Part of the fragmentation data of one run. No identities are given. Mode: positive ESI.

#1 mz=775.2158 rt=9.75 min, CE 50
722.5821 , 12 / 537.1226 , 40 / 535.1211 , 15 / 311.7235 , 11 / 299.0164 , 100 / 298.0232 , 28 / 297.0224 , 77 / 186.2059 , 12 / 94.8935 , 12 / 94.8854 , 12

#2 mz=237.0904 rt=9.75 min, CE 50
192.0566 , 26 / 128.0948 , 100 / 97.0762 , 80 / 78.8400 , 23 / 57.1207 , 19

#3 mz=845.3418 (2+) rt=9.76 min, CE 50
1318.3787 , 12 / 499.1857 , 19 / 261.0880 , 80 / 239.1060 , 100 / 228.4378 , 17 / 191.2342 , 14 / 171.2552 , 11 / 157.8292 , 12

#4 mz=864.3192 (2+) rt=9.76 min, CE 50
499.1878 , 9 / 477.9242 , 6 / 295.3978 , 6 / 277.0620 , 53 / 261.0883 , 100 / 245.5316 , 6 / 201.6293 , 7 / 185.1531 , 7 / 183.2946 , 7 / 157.2936 , 7

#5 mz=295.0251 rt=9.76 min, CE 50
295.0252 , 100 / 293.0105 , 17 / 234.9692 , 15 / 201.0166 , 8 / 162.8505 , 8

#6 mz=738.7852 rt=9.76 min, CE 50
263.0843 , 14 / 262.0909 , 38 / 261.0879 , 100 / 157.1333 , 6

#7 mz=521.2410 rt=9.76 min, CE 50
491.7553 , 23 / 352.5389 , 20 / 283.0684 , 100 / 228.4275 , 25 / 94.3823 , 21

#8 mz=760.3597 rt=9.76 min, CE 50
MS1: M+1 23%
425.4665 , 22 / 284.0744 , 35 / 283.0699 , 74 / 239.1065 , 100 / 167.8475 , 22 / 88.0816 , 25

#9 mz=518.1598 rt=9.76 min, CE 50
435.9280 , 82 / 279.0600 , 100 / 277.0986 , 75 / 277.0639 , 84 / 131.8527 , 83 / 88.8694 , 73 / 74.0619 , 85 / 71.9337 , 80

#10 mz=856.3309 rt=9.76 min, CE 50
503.5038 , 29 / 347.1564 , 26 / 261.0889 , 100 / 233.7243 , 26 / 177.3235 , 25 / 122.8164 , 29 / 96.6187 , 27 / 94.4996 , 34

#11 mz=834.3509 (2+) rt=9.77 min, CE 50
1496.2959 , 13 / 1260.6360 , 11 / 549.8354 , 12 / 486.1811 , 10 / 241.1001 , 12 / 240.1064 , 13 / 239.1062 , 100 / 189.4665 , 10 / 180.4361 , 11 / 179.1825 , 11

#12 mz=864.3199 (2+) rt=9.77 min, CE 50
1473.5200 , 9 / 1167.9050 , 10 / 277.0622 , 46 / 272.4167 , 9 / 262.0919 , 14 / 261.0875 , 100 / 242.3128 , 8 / 200.7011 , 8 / 157.3235 , 13

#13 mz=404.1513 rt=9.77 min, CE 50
297.2764 , 26 / 239.1065 , 100 / 130.9982 , 31 / 51.9737 , 31

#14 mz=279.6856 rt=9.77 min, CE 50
279.6875 , 100 / 169.7410 , 41 / 148.8030 , 36 / 111.4144 , 39 / 84.0809 , 79 / 81.5637 , 36 / 62.1414 , 46 / 58.0653 , 71

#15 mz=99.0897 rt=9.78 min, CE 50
73.6899 , 82 / 71.5657 , 100 / 52.6035 , 90 / 43.7488 , 90

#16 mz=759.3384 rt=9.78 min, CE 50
283.1103 , 6 / 283.0698 , 100 / 261.0878 , 12 / 239.1057 , 10 / 157.8927 , 5

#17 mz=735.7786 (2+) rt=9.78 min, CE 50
1415.1292 , 28 / 550.7145 , 27 / 517.1520 , 30 / 515.1561 , 83 / 397.0868 , 20 / 377.8151 , 25 / 375.5681 , 20 / 277.0546 , 58 / 274.4957 , 25 / 241.1038 , 30 / 240.1093 , 42 / 239.1052 , 100

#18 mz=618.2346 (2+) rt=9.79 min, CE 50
631.7621 , 44 / 428.9264 , 46 / 341.4600 , 48 / 261.0885 , 100 / 148.0158 , 39

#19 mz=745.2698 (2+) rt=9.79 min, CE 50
1270.9139 , 36 / 1101.0034 , 33 / 502.4408 , 32 / 356.9091 , 28 / 277.0621 , 52 / 261.0883 , 100 / 194.5264 , 33 / 176.0392 , 33 / 154.0888 , 28

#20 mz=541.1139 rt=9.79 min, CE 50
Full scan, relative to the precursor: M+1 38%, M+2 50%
541.1165 , 24 / 467.5550 , 9 / 303.0161 , 100 / 128.0960 , 8 / 78.0221 , 8 / 66.0600 , 8

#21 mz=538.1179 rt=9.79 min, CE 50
313.9084 , 13 / 300.0198 , 100 / 299.0190 , 25 / 270.0096 , 18 / 198.2286 , 14 / 124.0996 , 13 / 58.9966 , 16

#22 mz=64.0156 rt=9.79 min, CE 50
50.5464 , 93 / 43.8229 , 100 / 43.1183 , 88

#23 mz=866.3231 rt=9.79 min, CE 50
746.0325 , 59 / 649.0740 , 68 / 483.4299 , 53 / 391.9807 , 47 / 388.4242 , 57 / 262.0905 , 65 / 261.0871 , 100

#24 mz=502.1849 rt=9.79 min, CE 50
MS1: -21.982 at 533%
264.0886 , 55 / 263.0855 , 57 / 262.0897 , 100 / 261.0882 , 80 / 246.0963 , 92 / 239.1046 , 34 / 186.1214 , 20 / 116.9525 , 25

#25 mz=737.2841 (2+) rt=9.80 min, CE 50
261.0879 , 100 / 157.1333 , 3

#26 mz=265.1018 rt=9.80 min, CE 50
247.0918 , 100 / 228.4289 , 8 / 118.2471 , 6 / 114.0723 , 14 / 102.5795 , 6 / 84.3995 , 6 / 74.8015 , 5 / 70.0652 , 7 / 68.1362 , 6 / 62.4442 , 6

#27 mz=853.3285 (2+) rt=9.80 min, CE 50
966.4127 , 36 / 638.8101 , 38 / 349.9714 , 35 / 290.7610 , 35 / 277.0621 , 54 / 239.1061 , 100 / 233.4161 , 39

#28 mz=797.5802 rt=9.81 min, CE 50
606.6369 , 63 / 409.2790 , 64 / 357.2759 , 58 / 299.0433 , 100

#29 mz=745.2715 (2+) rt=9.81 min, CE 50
543.7801 , 91 / 527.5779 , 98 / 279.0621 , 100 / 223.0113 , 89

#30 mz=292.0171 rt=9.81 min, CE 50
262.0081 , 100 / 251.9860 , 29 / 64.6602 , 23 / 61.8790 , 20

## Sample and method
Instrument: Thermo Orbitrap Exploris 240
Sample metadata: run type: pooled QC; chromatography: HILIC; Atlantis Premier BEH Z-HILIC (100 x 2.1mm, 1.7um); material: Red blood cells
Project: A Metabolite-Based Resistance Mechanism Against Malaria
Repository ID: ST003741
